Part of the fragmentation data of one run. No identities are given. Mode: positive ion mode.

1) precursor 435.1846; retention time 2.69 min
435.183 [100]
269.107 [4]

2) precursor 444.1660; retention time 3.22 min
357.181 [7]
282.113 [4]
230.140 [12]
212.126 [7]
177.055 [7]
164.106 [5]
155.081 [4]
148.050 [9]
147.044 [100]
119.050 [13]

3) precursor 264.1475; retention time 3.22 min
250.062 [81]
249.054 [36]
237.091 [66]
234.066 [42]
233.059 [100]
222.067 [46]
205.064 [79]
201.054 [72]
186.031 [51]
98.060 [44]

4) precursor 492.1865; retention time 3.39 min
330.139 [3]
313.126 [3]
312.122 [14]
178.058 [15]
177.054 [100]
146.032 [3]
145.027 [19]
117.034 [2]

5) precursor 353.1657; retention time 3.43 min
155.080 [14]
147.056 [8]
146.059 [33]
136.075 [100]
129.101 [12]
120.079 [7]
119.048 [11]
118.066 [14]
107.049 [7]
91.054 [16]

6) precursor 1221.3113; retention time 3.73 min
611.159 [3]
466.105 [3]
465.102 [16]
305.055 [2]
304.053 [15]
303.049 [100]
147.065 [2]
129.054 [2]

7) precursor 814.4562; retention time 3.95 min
814.455 [80]
812.440 [100]
755.438 [25]
754.434 [59]
753.423 [39]
752.419 [94]
592.381 [13]
590.367 [28]
574.372 [17]
572.357 [27]

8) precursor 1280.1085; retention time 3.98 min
1273.611 [9]
1272.608 [28]
1271.606 [68]
1270.602 [100]
1212.587 [5]
1211.586 [14]
1210.582 [22]
1090.539 [4]
1048.528 [3]
1030.518 [3]

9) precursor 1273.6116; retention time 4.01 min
1273.612 [8]
1271.606 [68]
1270.603 [100]
1212.588 [6]
1211.585 [16]
1210.582 [26]
1091.542 [3]
1090.539 [5]
1048.529 [4]
1030.519 [5]

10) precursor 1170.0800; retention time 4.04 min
1052.555 [19]
1051.549 [57]
1050.544 [100]
1034.544 [13]
1033.536 [31]
1032.535 [57]
432.347 [15]
325.113 [10]
273.219 [15]
163.060 [13]

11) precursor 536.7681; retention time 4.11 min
528.765 [14]
528.264 [44]
527.763 [62]
458.209 [15]
457.707 [55]
457.206 [100]
414.336 [13]
255.211 [14]
161.132 [17]
145.049 [10]

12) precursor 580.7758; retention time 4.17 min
580.776 [21]
578.404 [100]
551.771 [13]
551.269 [44]
550.766 [66]
542.261 [19]
541.761 [28]
472.211 [23]
255.210 [23]
145.049 [14]

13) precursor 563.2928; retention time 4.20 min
536.763 [10]
536.262 [35]
535.760 [100]
527.256 [17]
526.755 [40]
512.242 [12]
490.352 [14]
457.707 [14]
457.205 [43]
430.331 [11]

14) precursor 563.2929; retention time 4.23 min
536.764 [13]
536.262 [40]
535.760 [100]
527.256 [22]
526.755 [54]
512.241 [12]
490.351 [13]
457.705 [18]
457.206 [49]
161.131 [11]

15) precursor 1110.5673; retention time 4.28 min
1094.563 [20]
1093.560 [61]
1092.556 [100]
1034.545 [14]
1033.539 [42]
1032.535 [77]
637.412 [16]
636.410 [39]
577.391 [7]
576.391 [23]

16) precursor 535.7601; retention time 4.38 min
528.766 [12]
528.264 [29]
527.763 [59]
526.755 [12]
458.208 [15]
457.707 [40]
457.205 [100]
414.337 [16]
255.210 [17]
161.132 [17]

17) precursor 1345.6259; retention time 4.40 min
739.426 [2]
579.384 [3]
578.375 [6]
577.374 [16]
417.333 [10]
416.324 [30]
415.321 [100]
325.113 [3]
295.102 [6]
163.060 [4]

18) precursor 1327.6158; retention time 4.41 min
579.388 [23]
577.373 [17]
418.339 [16]
417.336 [59]
416.324 [32]
415.321 [100]
399.324 [9]
325.112 [10]
295.102 [16]
163.060 [14]

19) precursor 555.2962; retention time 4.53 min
528.767 [13]
528.264 [35]
527.763 [100]
519.250 [12]
518.759 [10]
457.706 [19]
457.206 [58]
414.335 [10]
255.209 [14]
161.132 [12]

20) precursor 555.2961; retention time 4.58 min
528.769 [17]
528.264 [43]
527.762 [100]
519.249 [14]
518.757 [10]
457.705 [15]
457.204 [60]
414.338 [8]
255.208 [9]
149.095 [11]

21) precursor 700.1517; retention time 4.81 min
602.106 [7]
601.102 [19]
583.091 [9]
365.054 [19]
347.043 [24]
329.033 [13]
274.079 [18]
273.075 [100]
153.018 [14]
147.044 [10]

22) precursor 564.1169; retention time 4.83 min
365.054 [30]
348.048 [10]
347.043 [43]
329.034 [26]
311.025 [11]
295.059 [17]
274.079 [15]
273.075 [100]
153.018 [40]
147.043 [27]

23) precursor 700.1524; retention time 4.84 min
602.103 [9]
601.101 [17]
583.095 [10]
365.055 [20]
347.043 [26]
329.034 [13]
274.079 [18]
273.075 [100]
153.016 [19]
147.044 [9]

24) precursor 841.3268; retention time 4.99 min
686.264 [14]
685.257 [42]
684.254 [100]
653.235 [18]
652.229 [24]
472.186 [11]
357.148 [14]
355.129 [22]
337.117 [22]
163.037 [16]

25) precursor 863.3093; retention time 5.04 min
863.309 [100]
833.294 [13]
832.290 [40]
831.283 [70]
676.238 [6]
674.209 [9]
649.236 [8]
648.228 [17]
634.219 [7]
345.143 [7]

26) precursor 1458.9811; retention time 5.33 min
1458.976 [10]
1457.311 [100]
1456.975 [73]
1456.639 [34]
1419.624 [13]
1419.286 [11]
1418.965 [11]
229.155 [15]
116.072 [17]
86.097 [11]

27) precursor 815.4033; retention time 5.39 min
815.403 [100]
772.422 [11]
771.413 [39]

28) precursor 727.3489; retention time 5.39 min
727.349 [100]
685.359 [7]
684.364 [14]
683.363 [47]
641.348 [9]
479.286 [5]

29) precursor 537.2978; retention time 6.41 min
482.234 [11]
481.231 [61]
357.238 [10]
336.262 [9]
335.259 [79]
240.100 [5]
164.993 [5]
146.982 [100]
95.086 [5]
86.097 [5]

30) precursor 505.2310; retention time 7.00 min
505.229 [100]
460.187 [4]
459.189 [12]
323.194 [6]
227.004 [12]
184.074 [4]
170.979 [39]
142.948 [3]
124.937 [14]

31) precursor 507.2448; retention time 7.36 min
507.247 [100]
505.313 [5]
479.218 [3]
462.201 [4]
461.202 [7]
325.212 [7]
227.005 [8]
170.980 [32]
142.949 [2]
124.937 [9]

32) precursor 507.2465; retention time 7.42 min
507.245 [100]
505.315 [37]
462.207 [4]
461.205 [9]
325.231 [4]
245.014 [3]
227.007 [11]
188.992 [4]
170.980 [39]
124.937 [17]

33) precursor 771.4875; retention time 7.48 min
771.488 [100]

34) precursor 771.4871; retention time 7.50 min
771.486 [100]
507.247 [1]

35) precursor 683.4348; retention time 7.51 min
683.433 [100]
507.247 [3]

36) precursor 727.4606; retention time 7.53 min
727.460 [100]
727.348 [1]
727.302 [1]

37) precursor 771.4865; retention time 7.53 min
771.486 [100]
304.264 [1]

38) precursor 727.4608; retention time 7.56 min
727.461 [100]

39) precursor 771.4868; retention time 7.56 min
771.487 [100]

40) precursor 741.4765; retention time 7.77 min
741.475 [100]
738.518 [3]

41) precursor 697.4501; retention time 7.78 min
697.450 [100]
694.483 [5]

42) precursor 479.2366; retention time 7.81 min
479.236 [5]
477.320 [100]
437.203 [6]
386.235 [5]
385.234 [8]
310.130 [4]
263.127 [14]
141.015 [9]
123.118 [9]

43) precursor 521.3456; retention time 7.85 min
521.345 [100]
519.264 [20]
184.076 [1]

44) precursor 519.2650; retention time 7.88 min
519.264 [100]
433.155 [5]

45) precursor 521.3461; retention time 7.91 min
521.346 [100]
519.267 [54]

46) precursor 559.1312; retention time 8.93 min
559.133 [100]
301.061 [3]
299.065 [4]

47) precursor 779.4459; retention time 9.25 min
779.449 [100]
776.560 [16]
775.557 [11]
671.451 [13]
655.448 [11]
654.439 [45]
653.439 [84]
335.182 [8]
277.181 [5]
148.998 [7]

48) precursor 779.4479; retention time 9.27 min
779.448 [80]
671.451 [11]
655.442 [13]
654.446 [47]
653.441 [100]
335.184 [8]
317.169 [7]
277.179 [6]

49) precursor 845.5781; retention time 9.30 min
845.576 [100]
659.609 [9]

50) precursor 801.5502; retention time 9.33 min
801.547 [100]
746.474 [3]

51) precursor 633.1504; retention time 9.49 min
633.151 [100]
357.068 [3]
356.069 [2]
355.066 [2]
287.010 [1]
242.847 [2]
224.065 [1]

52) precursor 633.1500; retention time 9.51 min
633.150 [100]
242.844 [7]

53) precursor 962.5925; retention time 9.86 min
962.591 [100]
799.543 [4]
684.365 [4]
683.368 [8]
681.344 [8]

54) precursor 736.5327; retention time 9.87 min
736.535 [100]
590.449 [2]
589.448 [3]
277.179 [5]
184.073 [3]

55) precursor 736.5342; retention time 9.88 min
736.534 [100]
589.443 [1]

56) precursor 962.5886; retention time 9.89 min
962.588 [100]
737.537 [5]
736.529 [11]
684.359 [3]
683.360 [7]
682.348 [3]
681.342 [9]
216.921 [3]

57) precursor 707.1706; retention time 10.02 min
707.169 [100]
226.953 [4]

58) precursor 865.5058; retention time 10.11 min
820.507 [3]
819.487 [2]
800.531 [4]
799.522 [11]
798.523 [59]
797.520 [100]
797.414 [3]
520.300 [2]
519.288 [10]

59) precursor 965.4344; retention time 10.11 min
800.526 [4]
799.527 [20]
798.518 [56]
797.519 [100]
519.291 [9]

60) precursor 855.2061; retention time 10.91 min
855.208 [100]
359.032 [7]
356.070 [5]
355.075 [10]
317.881 [4]
299.064 [4]
226.952 [5]
223.066 [4]
216.924 [5]
206.894 [4]

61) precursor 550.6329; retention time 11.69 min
550.631 [100]
298.345 [5]
216.922 [6]

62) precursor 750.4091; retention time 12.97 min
747.494 [6]
712.382 [21]
711.376 [48]
710.385 [46]
709.382 [100]
263.960 [5]
226.950 [8]
216.924 [5]

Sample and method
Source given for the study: food metagenome
Instrument: maXis
Preparation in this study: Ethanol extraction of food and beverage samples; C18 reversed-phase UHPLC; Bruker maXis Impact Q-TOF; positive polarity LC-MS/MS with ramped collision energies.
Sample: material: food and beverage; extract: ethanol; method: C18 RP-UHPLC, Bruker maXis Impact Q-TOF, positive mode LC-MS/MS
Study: Global Foodomics dataset 3500
